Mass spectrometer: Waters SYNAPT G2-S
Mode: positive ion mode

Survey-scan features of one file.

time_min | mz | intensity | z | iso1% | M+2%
2.68 | 204.067 | 5.4e2 | - | - | -
2.68 | 153.091 | 5.1e2 | - | - | -
2.68 | 173.132 | 5.1e2 | - | - | -
2.68 | 119.049 | 5.1e2 | - | - | -
2.68 | 553.293 | 5.1e2 | - | - | -
2.68 | 173.107 | 5.0e2 | - | - | -
2.68 | 195.101 | 4.9e2 | - | - | -
2.68 | 200.092 | 4.7e2 | - | - | -
2.68 | 186.057 | 4.7e2 | - | - | -
2.68 | 205.158 | 4.6e2 | - | - | -
2.68 | 248.128 | 4.4e2 | - | - | -
2.68 | 129.068 | 4.3e2 | - | - | -
2.69 | 233.128 | 2.2e3 | - | - | -
2.69 | 146.096 | 2.2e3 | - | - | -
2.69 | 503.116 | 2.2e3 | 1 | 29 | -
2.69 | 261.123 | 1.9e3 | - | - | -
2.69 | 310.164 | 1.9e3 | - | - | -
2.69 | 209.129 | 1.5e3 | - | - | -
2.69 | 162.091 | 1.5e3 | - | - | -
2.69 | 196.097 | 1.5e3 | - | - | -
2.69 | 174.091 | 1.4e3 | - | - | -
2.69 | 161.107 | 1.3e3 | - | - | -
2.69 | 128.070 | 1.3e3 | - | - | -
2.69 | 122.060 | 1.2e3 | - | - | -
2.69 | 284.106 | 1.1e3 | - | - | -
2.69 | 176.107 | 1.0e3 | - | - | -
2.69 | 126.091 | 1.0e3 | - | - | -
2.69 | 178.086 | 1.0e3 | - | - | -
2.69 | 148.076 | 9.8e2 | - | - | -
2.69 | 208.097 | 9.8e2 | - | - | -
2.69 | 163.122 | 9.5e2 | - | - | -
2.69 | 253.116 | 9.2e2 | - | - | -
2.69 | 205.133 | 9.0e2 | - | - | -
2.69 | 202.107 | 8.5e2 | - | - | -
2.69 | 267.134 | 8.3e2 | - | - | -
2.69 | 153.041 | 8.2e2 | - | - | -
2.69 | 221.153 | 7.9e2 | - | - | -
2.69 | 217.096 | 7.8e2 | - | - | -
2.69 | 217.133 | 7.8e2 | - | - | -
2.69 | 283.165 | 7.4e2 | - | - | -
2.69 | 132.081 | 7.3e2 | - | - | -
2.69 | 199.108 | 7.1e2 | - | - | -
2.69 | 194.117 | 6.9e2 | - | - | -
2.69 | 119.085 | 6.8e2 | - | - | -
2.69 | 165.127 | 6.5e2 | - | - | -
2.69 | 331.130 | 6.5e2 | - | - | -
2.69 | 256.097 | 6.4e2 | - | - | -
2.69 | 152.070 | 6.3e2 | - | - | -
2.69 | 193.133 | 6.2e2 | - | - | -
2.69 | 235.132 | 6.0e2 | - | - | -
2.69 | 165.091 | 5.9e2 | - | - | -
2.69 | 167.106 | 5.8e2 | - | - | -
2.69 | 125.096 | 5.8e2 | - | - | -
2.69 | 141.066 | 5.7e2 | - | - | -
2.69 | 140.070 | 5.6e2 | - | - | -
2.69 | 271.165 | 5.3e2 | - | - | -
2.69 | 232.118 | 5.0e2 | - | - | -
2.69 | 131.085 | 4.9e2 | - | - | -
2.69 | 193.158 | 4.8e2 | - | - | -
2.69 | 249.123 | 4.6e2 | - | - | -
2.69 | 123.080 | 4.6e2 | - | - | -
2.69 | 165.102 | 4.6e2 | - | - | -
2.69 | 179.107 | 4.4e2 | - | - | -
2.69 | 250.144 | 4.3e2 | - | - | -
2.72 | 335.100 | 2.0e3 | - | - | -
2.72 | 361.365 | 1.7e3 | - | - | -
2.72 | 158.096 | 1.4e3 | - | - | -
2.72 | 236.055 | 1.4e3 | - | - | -
2.72 | 170.092 | 1.2e3 | - | - | -
2.72 | 368.169 | 1.2e3 | - | - | -
2.72 | 281.148 | 1.0e3 | - | - | -
2.72 | 265.154 | 9.5e2 | - | - | -
2.72 | 210.112 | 8.6e2 | - | - | -
2.72 | 269.081 | 8.6e2 | - | - | -
2.72 | 445.112 | 8.5e2 | - | - | -
2.72 | 164.107 | 7.7e2 | - | - | -
2.72 | 194.081 | 6.4e2 | - | - | -
2.72 | 190.143 | 6.4e2 | - | - | -
2.72 | 231.112 | 6.3e2 | - | - | -
2.72 | 183.113 | 5.9e2 | - | - | -
2.72 | 246.133 | 5.8e2 | - | - | -
2.72 | 313.121 | 5.7e2 | - | - | -
2.72 | 220.099 | 5.1e2 | - | - | -
2.72 | 261.093 | 5.0e2 | - | - | -
2.72 | 218.102 | 4.9e2 | - | - | -
2.72 | 219.137 | 4.7e2 | - | - | -
2.72 | 283.127 | 4.6e2 | - | - | -
2.72 | 144.138 | 4.5e2 | - | - | -
2.72 | 110.035 | 4.5e2 | - | - | -
2.72 | 222.112 | 4.4e2 | - | - | -
2.72 | 150.055 | 4.3e2 | - | - | -
2.74 | 310.176 | 1.8e3 | - | - | -
2.74 | 284.331 | 1.4e3 | - | - | -
2.74 | 324.155 | 1.3e3 | - | - | -
2.74 | 311.167 | 8.1e2 | - | - | -
2.74 | 239.164 | 5.9e2 | - | - | -
2.74 | 224.091 | 5.9e2 | - | - | -
2.74 | 135.030 | 5.4e2 | - | - | -
2.74 | 147.117 | 5.3e2 | - | - | -
2.74 | 287.196 | 5.1e2 | - | - | -
2.74 | 296.147 | 5.1e2 | - | - | -
2.74 | 328.175 | 4.9e2 | - | - | -
2.74 | 189.054 | 4.6e2 | - | - | -
2.74 | 333.148 | 4.5e2 | - | - | -
2.74 | 267.120 | 4.2e2 | - | - | -
2.76 | 297.167 | 1.2e3 | - | - | -
2.76 | 208.099 | 1.0e3 | - | - | -
2.76 | 424.197 | 1.0e3 | - | - | -
2.76 | 315.136 | 9.0e2 | - | - | -
2.76 | 233.156 | 8.5e2 | - | - | -
2.76 | 218.092 | 6.9e2 | - | - | -
2.76 | 270.090 | 6.6e2 | - | - | -
2.76 | 365.099 | 6.3e2 | - | - | -
2.76 | 240.268 | 6.1e2 | - | - | -
2.76 | 184.028 | 5.6e2 | - | - | -
2.76 | 292.129 | 5.6e2 | - | - | -
2.76 | 171.076 | 5.2e2 | - | - | -
2.76 | 227.102 | 4.9e2 | - | - | -
2.76 | 221.092 | 4.9e2 | - | - | -
2.76 | 385.205 | 4.8e2 | - | - | -
2.76 | 271.128 | 4.2e2 | - | - | -
2.76 | 117.072 | 4.2e2 | - | - | -
2.77 | 200.128 | 1.3e3 | - | - | -
2.77 | 168.102 | 7.6e2 | - | - | -
2.77 | 188.103 | 6.5e2 | - | - | -
2.77 | 165.055 | 4.6e2 | - | - | -
2.77 | 147.063 | 4.2e2 | - | - | -
2.79 | 308.104 | 2.2e3 | - | - | -
2.79 | 419.132 | 1.9e3 | 1 | 22 | -
2.79 | 107.049 | 1.8e3 | - | - | -
2.79 | 309.111 | 1.3e3 | 1 | 20 | -
2.79 | 457.088 | 1.2e3 | - | - | -
2.79 | 133.064 | 1.2e3 | - | - | -
2.79 | 198.112 | 1.1e3 | - | - | -
2.79 | 331.132 | 1.1e3 | - | - | -
2.79 | 274.108 | 1.1e3 | - | - | -
2.79 | 240.123 | 9.2e2 | - | - | -
2.79 | 223.169 | 9.1e2 | - | - | -
2.79 | 339.123 | 8.0e2 | - | - | -
2.79 | 178.105 | 7.8e2 | - | - | -
2.79 | 449.105 | 6.8e2 | - | - | -
2.79 | 166.072 | 5.7e2 | - | - | -
2.79 | 257.153 | 4.1e2 | - | - | -
2.81 | 273.076 | 1.9e3 | 1 | 24 | -
2.81 | 267.101 | 1.2e3 | 1 | 27 | -
2.81 | 441.116 | 1.0e3 | - | - | -
2.81 | 253.154 | 7.1e2 | - | - | -
2.81 | 230.102 | 6.6e2 | - | - | -
2.81 | 463.254 | 6.0e2 | - | - | -
2.81 | 426.176 | 5.5e2 | - | - | -
2.81 | 268.155 | 5.4e2 | - | - | -
2.81 | 255.101 | 4.5e2 | - | - | -
2.81 | 297.088 | 4.5e2 | - | - | -
2.83 | 207.112 | 2.0e3 | 1 | 19 | -
2.83 | 181.097 | 1.7e3 | - | - | -
2.83 | 237.148 | 1.5e3 | - | - | -
2.83 | 173.081 | 6.6e2 | - | - | -
2.83 | 144.101 | 5.8e2 | - | - | -
2.83 | 153.055 | 5.2e2 | - | - | -
2.84 | 191.143 | 7.8e2 | - | - | -
2.84 | 201.124 | 6.2e2 | - | - | -
2.84 | 319.132 | 6.2e2 | - | - | -
2.84 | 253.118 | 5.0e2 | - | - | -
2.86 | 226.180 | 1.8e3 | 1 | 16 | -
2.86 | 147.044 | 1.8e3 | - | - | -
2.86 | 258.115 | 8.6e2 | - | - | -
2.86 | 238.106 | 7.8e2 | - | - | -
2.86 | 220.061 | 7.7e2 | - | - | -
2.86 | 758.219 | 7.6e2 | - | - | -
2.86 | 176.037 | 7.4e2 | - | - | -
2.86 | 238.070 | 5.3e2 | - | - | -
2.86 | 235.145 | 4.7e2 | - | - | -
2.88 | 150.110 | 7.7e2 | - | - | -
2.88 | 121.065 | 6.2e2 | - | - | -
2.88 | 241.179 | 5.5e2 | - | - | -
2.88 | 291.132 | 5.4e2 | - | - | -
2.88 | 287.161 | 4.1e2 | - | - | -
2.89 | 158.027 | 1.7e3 | - | - | -
2.89 | 246.169 | 1.4e3 | - | - | -
2.89 | 211.107 | 9.5e2 | - | - | -
2.89 | 260.149 | 5.2e2 | - | - | -
2.89 | 423.197 | 5.2e2 | - | - | -
2.89 | 311.160 | 4.7e2 | - | - | -
2.89 | 760.218 | 4.6e2 | - | - | -
2.89 | 486.501 | 4.6e2 | - | - | -
2.89 | 273.114 | 4.5e2 | - | - | -
2.89 | 154.052 | 4.2e2 | - | - | -
2.91 | 269.149 | 1.8e3 | - | - | -
2.91 | 226.107 | 8.3e2 | - | - | -
2.91 | 245.116 | 7.6e2 | - | - | -
2.91 | 296.159 | 7.3e2 | - | - | -
2.91 | 241.154 | 6.5e2 | - | - | -
2.91 | 327.166 | 5.7e2 | - | - | -
2.91 | 328.213 | 5.2e2 | - | - | -
2.91 | 170.117 | 5.0e2 | - | - | -
2.91 | 338.169 | 5.0e2 | - | - | -
2.91 | 212.103 | 4.8e2 | - | - | -
2.91 | 610.183 | 4.5e2 | - | - | -
2.93 | 154.122 | 1.5e3 | - | - | -
2.93 | 247.074 | 1.4e3 | - | - | -
